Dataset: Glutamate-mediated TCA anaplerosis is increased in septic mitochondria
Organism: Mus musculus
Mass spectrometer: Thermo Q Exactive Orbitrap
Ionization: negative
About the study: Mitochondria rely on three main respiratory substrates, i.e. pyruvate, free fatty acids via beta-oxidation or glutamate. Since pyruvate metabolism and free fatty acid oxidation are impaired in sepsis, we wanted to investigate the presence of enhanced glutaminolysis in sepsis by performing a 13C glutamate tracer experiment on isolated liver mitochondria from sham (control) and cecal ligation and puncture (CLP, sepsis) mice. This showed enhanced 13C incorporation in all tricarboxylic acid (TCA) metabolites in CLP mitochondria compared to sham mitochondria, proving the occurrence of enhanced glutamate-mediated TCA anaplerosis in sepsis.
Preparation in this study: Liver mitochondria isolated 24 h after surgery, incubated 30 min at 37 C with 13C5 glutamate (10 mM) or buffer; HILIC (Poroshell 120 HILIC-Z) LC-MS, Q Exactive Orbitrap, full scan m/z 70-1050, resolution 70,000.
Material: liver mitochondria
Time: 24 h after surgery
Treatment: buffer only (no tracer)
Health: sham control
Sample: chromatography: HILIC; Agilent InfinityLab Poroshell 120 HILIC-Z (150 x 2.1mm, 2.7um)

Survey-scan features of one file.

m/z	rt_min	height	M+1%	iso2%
214.182	12.20	4.1e6	-	-
348.061	12.20	5.4e5	-	-
116.929	12.23	3.7e6	-	-
117.929	12.23	4.5e5	-	-
134.895	12.24	5.6e5	-	-
116.921	12.24	5.1e5	-	-
797.102	12.26	3.4e5	-	-
96.970	12.27	3.6e5	-	-
78.958	12.27	2.6e5	-	-
346.045	12.29	8.6e5	-	-
104.044	12.29	6.0e5	-	-
77.015	12.29	3.5e5	-	-
115.921	12.30	4.2e6	-	-
347.054	12.30	2.2e6	-	-
77.016	12.30	5.9e5	-	-
433.052	12.30	2.6e5	18	-
346.073	12.30	2.3e5	-	-
132.924	12.30	2.3e5	-	-
510.064	12.31	9.1e5	17	-
78.959	12.31	6.4e5	-	-
78.958	12.31	3.9e5	-	-
113.926	12.31	2.2e5	-	-
77.016	12.32	6.7e5	-	-
445.983	12.32	5.4e5	-	-
450.042	12.32	4.5e5	15	-
78.959	12.32	4.4e5	-	-
688.172	12.32	3.1e5	-	-
404.016	12.32	2.6e5	-	-
379.137	12.33	4.7e6	14	2
715.101	12.33	3.8e6	21	5
347.054	12.33	2.3e6	-	-
368.039	12.33	1.3e6	10	-
1040.173	12.33	1.1e6	35	15
472.087	12.33	3.4e5	16	-
444.034	12.33	2.8e5	-	-
444.025	12.33	2.3e5	-	-
86.516	12.33	2.1e5	-	-
116.929	12.34	3.9e6	-	-
134.048	12.34	1.1e6	7	-
126.905	12.34	9.9e5	-	-
